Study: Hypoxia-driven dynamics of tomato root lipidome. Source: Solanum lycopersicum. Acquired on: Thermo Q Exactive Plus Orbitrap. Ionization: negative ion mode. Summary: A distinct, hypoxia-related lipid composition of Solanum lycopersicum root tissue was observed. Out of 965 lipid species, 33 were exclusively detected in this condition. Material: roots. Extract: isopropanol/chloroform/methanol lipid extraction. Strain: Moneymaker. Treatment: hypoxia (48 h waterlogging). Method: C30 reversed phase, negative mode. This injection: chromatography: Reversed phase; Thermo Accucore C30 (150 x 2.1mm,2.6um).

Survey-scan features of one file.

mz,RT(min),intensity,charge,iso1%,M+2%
199.8503,19.08,7.0e4,-,-,-
193.8787,19.08,6.7e4,-,-,-
780.5971,19.10,3.6e5,1,56,15
131.9143,19.10,1.6e5,1,12,-
190.8875,19.10,1.4e5,-,-,-
713.6132,19.14,8.8e4,1,39,-
113.0236,19.20,1.5e5,-,-,-
112.9802,19.22,1.4e5,-,-,-
113.0221,19.24,1.1e5,-,-,-
112.9454,19.25,1.5e5,-,-,-
158.9673,19.26,7.5e4,-,-,-
699.5893,19.26,7.4e4,1,53,-
158.9687,19.26,7.3e4,-,-,-
112.9802,19.27,1.5e5,-,-,-
782.5242,19.27,8.6e4,1,58,29
160.9172,19.29,2.5e5,-,-,-
889.6814,19.32,5.2e5,1,39,9
117.9177,19.32,2.6e5,-,-,-
868.6072,19.36,2.9e5,-,-,-
113.0231,19.36,2.0e5,-,-,-
956.6650,19.36,1.0e5,1,55,20
134.9205,19.36,8.3e4,-,-,-
159.0393,19.36,6.7e4,-,-,-
127.0387,19.36,6.7e4,-,-,-
112.9449,19.38,1.7e5,-,-,-
113.9248,19.39,3.9e5,-,-,-
133.9223,19.39,3.3e5,-,-,-
158.9811,19.39,8.3e4,-,-,-
156.9799,19.40,6.0e5,-,-,-
159.9777,19.40,3.9e5,-,-,-
142.9277,19.40,3.4e5,-,-,-
114.9326,19.40,2.6e5,-,-,-
768.5970,19.40,2.5e5,1,54,11
814.5872,19.40,1.7e5,1,65,21
700.6103,19.40,1.6e5,1,48,15
118.9255,19.40,1.5e5,-,-,-
869.6106,19.40,1.5e5,-,-,-
158.9677,19.40,7.4e4,-,-,-
158.9688,19.40,7.4e4,-,-,-
101.9226,19.40,7.0e4,-,-,-
112.9803,19.41,1.5e5,-,-,-
158.9094,19.41,6.9e4,-,-,-
117.9177,19.44,2.2e5,-,-,-
112.9458,19.46,1.7e5,-,-,-
879.6349,19.46,1.4e5,1,70,-
158.9813,19.46,6.7e4,-,-,-
898.6544,19.50,1.1e5,1,57,18
113.9875,19.51,5.5e5,-,-,-
555.4781,19.51,1.5e5,1,39,-
713.6133,19.51,1.3e5,-,-,-
138.0184,19.52,1.4e5,1,9,-
780.5971,19.56,3.1e5,1,46,-
712.6098,19.56,2.9e5,-,-,-
826.5872,19.56,2.5e5,1,63,25
853.6196,19.56,8.7e4,1,53,15
870.6202,19.57,1.0e5,1,54,18
112.9448,19.59,1.6e5,-,-,-
112.9802,19.59,1.5e5,-,-,-
113.0218,19.59,7.4e4,-,-,-
113.9875,19.60,5.4e5,-,-,-
145.0494,19.60,1.9e5,-,-,-
138.0184,19.60,1.3e5,-,-,-
112.9461,19.62,1.5e5,-,-,-
467.4468,19.62,8.8e4,1,26,-
113.0230,19.64,2.3e5,-,-,-
112.9805,19.65,1.4e5,-,-,-
772.5862,19.66,2.4e5,1,47,15
112.9808,19.71,1.3e5,-,-,-
158.9896,19.73,1.1e5,-,-,-
248.9602,19.74,1.8e5,-,-,-
112.9801,19.74,1.7e5,-,-,-
112.9883,19.78,1.9e5,-,-,-
527.4468,19.79,1.8e5,1,39,8
113.0235,19.79,1.6e5,-,-,-
112.9456,19.81,1.8e5,-,-,-
867.6355,19.85,1.1e5,1,49,-
872.6832,19.86,2.5e5,-,-,-
112.9802,19.86,1.6e5,-,-,-
873.6863,19.89,1.4e5,-,-,-
142.9278,19.90,2.9e5,-,-,-
117.9177,19.90,2.2e5,-,-,-
657.5464,19.90,1.4e5,1,44,10
134.9205,19.92,8.4e4,-,-,-
113.0227,19.93,2.0e5,-,-,-
210.9158,19.95,8.6e4,-,-,-
130.9277,19.97,1.5e5,-,-,-
113.9248,19.98,3.5e5,-,-,-
142.9277,19.98,3.4e5,-,-,-
114.9326,19.98,2.4e5,-,-,-
902.6938,19.99,4.1e5,1,57,16
133.9223,19.99,3.4e5,1,12,-
764.6021,19.99,2.4e5,1,48,15
160.9173,19.99,2.4e5,-,-,-
696.6147,19.99,2.3e5,1,47,-
117.9176,19.99,2.1e5,-,-,-
213.9100,19.99,1.8e5,-,-,-
146.9206,19.99,1.5e5,-,-,-
679.5672,19.99,1.4e5,1,53,-
136.8903,19.99,1.3e5,-,-,-
637.5890,19.99,1.1e5,1,46,15
145.9255,19.99,8.1e4,-,-,-
113.0233,20.04,2.1e5,-,-,-
114.9884,20.05,1.3e5,-,-,-
334.8545,20.05,7.1e4,-,-,-
258.9006,20.07,4.1e5,-,-,-
112.9458,20.07,1.8e5,-,-,-
336.8555,20.07,1.0e5,-,-,-
259.9005,20.07,9.4e4,-,-,-
158.9674,20.07,8.1e4,-,-,-
149.9357,20.09,3.5e5,-,-,-
121.0281,20.09,2.3e5,-,-,-
112.9800,20.09,2.0e5,-,-,-
160.9782,20.09,1.1e5,-,-,-
147.9200,20.09,7.0e4,-,-,-
118.9351,20.09,7.6e4,-,-,-
113.0227,20.10,2.1e5,-,-,-
844.6073,20.10,6.8e4,-,-,-
112.9442,20.11,1.1e5,-,-,-
134.8933,20.13,4.1e5,-,-,-
100.9245,20.13,1.8e5,-,-,-
200.8581,20.13,1.6e5,-,-,-
828.6031,20.13,8.0e4,1,56,-
113.0234,20.15,2.0e5,-,-,-
821.6301,20.15,1.9e5,1,61,-
782.6128,20.15,8.4e4,1,42,-
146.9265,20.15,8.1e4,-,-,-
671.4875,20.17,1.5e5,1,40,13
984.6445,20.17,9.9e4,1,71,23
974.7220,20.19,1.2e5,1,57,19
871.6709,20.20,3.6e5,1,29,6
559.5001,20.20,3.6e5,-,-,-
938.6550,20.20,9.7e4,-,-,-
555.4781,20.20,7.1e4,1,53,-
113.0221,20.21,1.4e5,-,-,-
116.9194,20.22,5.5e5,-,-,-
752.6021,20.23,1.4e5,1,45,-
685.6180,20.28,1.7e5,-,-,-
113.0231,20.28,1.6e5,-,-,-
684.6148,20.31,3.6e5,-,-,-
145.0494,20.36,2.1e5,-,-,-
112.9447,20.36,1.6e5,-,-,-
112.9799,20.37,1.4e5,-,-,-
112.9808,20.37,1.2e5,-,-,-
113.0231,20.38,1.9e5,-,-,-
112.9460,20.43,1.4e5,-,-,-
810.5922,20.46,4.2e5,1,62,24
146.9206,20.46,1.3e5,-,-,-
221.8782,20.46,1.1e5,-,-,-
145.9255,20.46,6.9e4,-,-,-
117.9177,20.46,2.1e5,-,-,-
112.9799,20.46,1.5e5,-,-,-
118.9228,20.47,2.7e5,-,-,-
118.9351,20.47,7.7e4,-,-,-
224.8797,20.48,1.1e5,-,-,-
334.8546,20.48,7.1e4,-,-,-
900.6699,20.49,7.9e4,1,60,-
117.9177,20.50,2.0e5,-,-,-
258.9006,20.51,3.6e5,-,-,-
336.8555,20.51,8.0e4,-,-,-
190.8875,20.51,7.6e4,-,-,-
134.9205,20.52,7.7e4,-,-,-
112.9449,20.53,1.7e5,-,-,-
142.9278,20.54,3.0e5,-,-,-
222.8777,20.54,2.7e5,-,-,-
220.8769,20.54,1.8e5,-,-,-
213.9101,20.54,1.6e5,-,-,-
112.9803,20.54,1.5e5,-,-,-
902.6946,20.54,1.1e5,1,67,18
259.9005,20.54,9.4e4,-,-,-
162.8923,20.54,9.0e4,-,-,-
113.9875,20.56,5.9e5,-,-,-
248.9602,20.56,1.5e5,-,-,-
118.9255,20.56,1.4e5,-,-,-
200.8581,20.56,1.4e5,-,-,-
182.9877,20.56,1.3e5,-,-,-
271.0160,20.56,9.3e4,-,-,-
210.9157,20.56,9.1e4,-,-,-
547.3615,20.56,9.1e4,1,36,-
912.6698,20.58,2.0e5,1,58,17
112.9803,20.61,1.5e5,-,-,-
113.0235,20.63,1.8e5,-,-,-
142.9277,20.64,2.7e5,-,-,-
145.0494,20.64,2.1e5,-,-,-
113.0227,20.65,1.7e5,-,-,-
158.9811,20.66,6.6e4,-,-,-
112.9800,20.67,1.3e5,-,-,-
112.9808,20.68,1.3e5,-,-,-
743.6158,20.68,1.2e5,1,41,12
134.8933,20.69,3.7e5,-,-,-
716.5967,20.69,8.2e4,-,-,-
113.0232,20.71,1.6e5,-,-,-
134.8935,20.72,3.0e5,-,-,-
680.6176,20.72,2.6e5,1,47,15
160.9173,20.72,2.2e5,-,-,-
826.5505,20.72,1.3e5,1,60,-
842.6074,20.72,2.0e5,1,32,-
872.6295,20.73,1.2e5,1,34,-
138.0184,20.76,1.4e5,-,-,-
112.9802,20.77,1.4e5,-,-,-
113.0233,20.80,1.4e5,-,-,-
